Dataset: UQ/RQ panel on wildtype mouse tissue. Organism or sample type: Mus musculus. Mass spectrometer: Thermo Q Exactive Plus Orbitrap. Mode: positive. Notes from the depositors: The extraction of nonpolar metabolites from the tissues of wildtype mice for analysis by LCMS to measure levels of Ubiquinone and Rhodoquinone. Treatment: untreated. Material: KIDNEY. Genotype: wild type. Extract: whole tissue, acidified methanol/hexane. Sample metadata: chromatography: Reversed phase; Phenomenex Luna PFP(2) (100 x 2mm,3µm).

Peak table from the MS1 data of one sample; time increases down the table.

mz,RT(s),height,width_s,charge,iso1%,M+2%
822.468,21,6.5e4,5,-,-,-
858.513,21,6.4e4,2,-,-,-
881.510,21,6.1e4,1,-,-,-
785.509,21,9.3e4,13,-,-,-
665.462,21,5.8e4,14,-,-,-
852.503,21,5.9e4,2,-,-,-
839.537,22,7.9e4,3,-,-,-
806.557,22,1.8e5,1,-,-,-
800.542,22,8.1e4,2,-,-,-
929.595,22,7.7e4,2,-,-,-
840.543,22,7.1e4,1,-,-,-
772.544,23,1.8e5,2,-,-,-
799.528,23,1.3e5,12,-,-,-
806.575,23,1.8e5,1,-,-,-
801.699,23,6.6e4,2,-,-,-
856.550,23,6.1e4,1,-,-,-
807.513,24,1.3e5,3,2,74,-
856.587,24,6.7e4,1,-,-,-
793.800,24,9.7e4,20,-,-,-
852.509,24,7.0e4,4,1,56,-
800.531,24,7.4e4,2,-,-,-
876.534,24,7.6e4,1,-,-,-
746.512,24,6.7e4,5,-,-,-
929.606,24,7.9e4,1,-,-,-
831.511,24,7.6e4,2,-,-,-
918.543,24,6.2e4,2,-,-,-
807.505,24,1.3e5,2,-,-,-
840.539,24,7.8e4,2,-,-,-
839.546,24,8.1e4,1,-,-,-
957.526,24,6.6e4,1,1,60,-
805.549,24,6.2e4,2,-,-,-
689.211,24,5.8e4,2,-,-,-
749.283,25,5.8e4,2,-,-,-
773.526,25,7.5e4,1,-,-,-
927.528,25,6.1e4,1,-,-,-
876.543,25,6.4e4,2,-,-,-
846.475,25,6.0e4,2,-,-,-
847.032,25,5.8e4,9,1,58,-
798.530,25,7.6e4,1,-,-,-
884.536,25,6.0e4,3,-,-,-
800.030,25,9.4e4,7,-,-,-
769.266,25,8.1e4,1,-,-,-
673.169,25,1.0e5,1,-,-,-
663.071,25,1.3e5,1,-,-,-
665.064,25,1.0e5,1,1,26,-
605.106,26,6.7e4,2,-,-,-
862.212,26,6.5e4,1,-,-,-
935.552,26,6.3e4,4,-,-,-
984.606,26,6.0e4,2,-,-,-
907.554,26,5.8e4,3,-,-,-
672.408,26,8.2e4,4,2,66,-
824.570,26,9.3e4,2,-,-,-
929.596,26,8.9e4,2,-,-,-
934.554,26,9.5e4,2,-,-,-
828.542,26,6.6e4,12,-,-,-
694.145,26,6.5e4,2,-,-,-
935.568,26,6.2e4,1,-,-,-
833.594,27,1.2e5,7,-,-,-
862.624,27,7.9e4,1,-,-,-
915.561,27,6.5e4,1,-,-,-
984.591,27,7.9e4,1,-,-,-
798.538,27,6.5e4,1,-,-,-
692.524,27,2.8e5,19,-,-,-
856.574,27,9.3e4,4,-,-,-
934.589,27,6.9e4,1,-,-,-
855.563,27,6.8e4,1,-,-,-
701.412,27,8.1e4,3,-,-,-
907.574,27,6.7e4,2,-,-,-
825.606,27,8.2e4,1,-,-,-
773.543,27,7.5e4,1,-,-,-
769.013,27,6.4e4,1,-,-,-
694.420,27,8.8e4,4,-,-,-
611.809,27,6.0e4,1,-,-,-
650.894,27,6.4e4,4,-,-,-
801.698,27,2.0e5,3,-,-,-
919.580,27,1.5e5,3,-,-,-
793.251,27,1.1e5,5,-,-,-
628.374,27,8.9e4,4,-,-,-
792.164,27,8.6e4,3,-,-,-
606.368,27,8.3e4,4,2,96,-
817.703,27,7.6e4,3,-,-,-
768.102,27,6.2e4,0,-,-,-
693.524,28,1.5e5,19,-,-,-
839.626,28,8.9e4,2,-,-,-
840.639,28,7.7e4,2,-,-,-
757.555,28,6.5e4,18,-,-,-
892.567,28,6.5e4,2,-,-,-
798.596,28,7.9e4,2,-,-,-
896.569,28,6.5e4,1,-,-,-
793.438,28,2.1e5,2,1,22,-
804.553,28,2.0e5,3,1,64,-
854.569,28,1.9e5,3,1,58,-
824.619,28,1.8e5,2,1,46,-
800.619,28,1.7e5,2,-,-,-
848.631,28,1.3e5,1,-,-,-
786.301,28,9.1e4,1,-,-,-
609.524,28,8.1e4,4,-,-,-
864.599,28,8.1e4,1,-,-,-
915.561,28,7.3e4,1,-,-,-
867.549,28,7.2e4,2,-,-,-
792.313,28,2.8e5,3,-,-,-
895.569,28,2.6e5,3,1,30,-
838.652,28,2.4e5,1,-,-,-
872.707,28,1.9e5,3,1,50,-
891.562,28,1.4e5,3,1,46,-
648.060,28,1.3e5,1,-,-,-
878.574,28,9.7e4,4,1,73,-
732.553,28,8.7e4,3,-,-,-
633.520,28,5.9e4,2,-,-,-
863.118,28,1.1e5,1,-,-,-
768.932,28,1.1e5,1,3,161,-
802.678,28,8.0e4,3,-,-,-
983.614,28,2.4e5,3,-,-,-
650.392,28,1.0e5,4,-,-,-
865.557,28,7.3e4,3,-,-,-
770.273,28,6.2e4,1,-,-,-
841.137,28,2.3e5,1,1,23,34
768.180,28,1.4e5,4,1,75,-
966.154,28,1.4e5,1,-,-,-
793.321,28,1.2e5,4,-,-,-
894.160,28,7.3e4,0,-,-,-
634.449,28,6.7e4,3,-,-,-
644.132,28,2.4e5,1,1,27,-
984.601,28,1.1e5,2,-,-,-
652.415,28,9.4e4,2,-,-,-
679.999,28,9.3e4,2,-,-,-
648.373,28,9.0e4,1,-,-,-
723.201,28,2.7e5,1,-,-,-
848.209,28,1.7e5,1,-,-,-
885.179,28,1.5e5,1,-,-,-
973.231,28,9.6e4,1,-,-,-
981.626,28,9.1e4,2,1,73,-
812.092,28,8.1e4,1,-,-,-
768.099,28,7.2e4,2,-,-,-
736.437,28,5.9e4,1,-,-,-
655.134,29,2.2e5,1,1,27,-
912.240,29,1.4e5,1,-,-,-
780.153,29,1.2e5,1,-,-,-
687.074,29,1.2e5,1,-,-,-
692.407,29,8.4e4,2,-,-,-
648.379,29,7.1e4,2,-,-,-
826.235,29,6.1e4,1,-,-,-
787.228,29,2.5e5,1,1,26,-
610.086,29,1.8e5,1,-,-,-
640.229,29,1.3e5,1,-,-,-
642.083,29,1.2e5,1,-,-,-
670.725,29,9.7e4,1,-,-,-
657.112,29,9.6e4,1,-,-,-
770.442,29,9.2e4,1,-,-,-
789.209,29,7.1e4,1,-,-,-
671.108,29,6.9e4,1,-,-,-
901.236,29,6.3e4,1,-,-,-
735.102,29,5.9e4,0,-,-,-
694.145,29,2.7e5,1,1,25,-
649.161,29,2.1e5,1,1,24,-
736.320,29,1.7e5,1,-,-,-
919.302,29,1.6e5,1,-,-,-
691.208,29,1.6e5,1,-,-,-
819.157,29,1.2e5,1,-,-,-
816.214,29,1.2e5,1,-,-,-
604.357,29,1.1e5,1,-,-,-
951.256,29,1.0e5,1,-,-,-
608.389,29,1.0e5,2,-,-,-
774.174,29,8.0e4,1,-,-,-
803.193,29,6.4e4,1,-,-,-
678.168,29,2.3e5,1,1,18,-
620.112,29,7.6e4,1,-,-,-
763.565,29,2.2e5,3,-,-,-
800.603,29,6.6e4,1,-,-,-
997.626,29,2.4e5,1,1,46,-
769.333,29,1.7e5,4,-,-,-
744.306,29,1.4e5,1,1,31,-
989.666,29,1.4e5,2,1,59,-
996.596,29,1.2e5,1,-,-,-
722.308,29,6.9e4,1,-,-,-
838.554,29,1.3e5,2,-,-,-
766.300,29,8.6e4,1,-,-,-
720.263,29,6.2e4,1,-,-,-
970.667,29,5.8e4,1,-,-,-
907.575,30,8.6e4,1,-,-,-
884.547,30,5.9e4,1,-,-,-
969.675,30,1.1e5,1,-,-,-
934.575,30,1.2e5,3,-,-,-
768.930,30,1.1e5,3,-,-,-
907.582,30,1.1e5,1,-,-,-
891.576,30,8.2e4,2,-,-,-
943.666,30,7.2e4,1,-,-,-
973.616,30,1.0e5,1,-,-,-
861.543,30,7.4e4,3,-,-,-
977.623,30,7.0e4,1,-,-,-
973.608,30,1.1e5,1,1,52,-
685.432,30,6.7e4,2,-,-,-
915.570,30,6.3e4,2,-,-,-
840.537,30,6.2e4,1,-,-,-
947.493,30,5.9e4,2,-,-,-
815.690,30,2.6e5,1,-,-,-
806.553,30,2.3e5,1,-,-,-
832.586,30,2.2e5,2,1,59,-
863.563,30,1.7e5,3,-,-,-
928.583,30,1.0e5,2,1,60,52
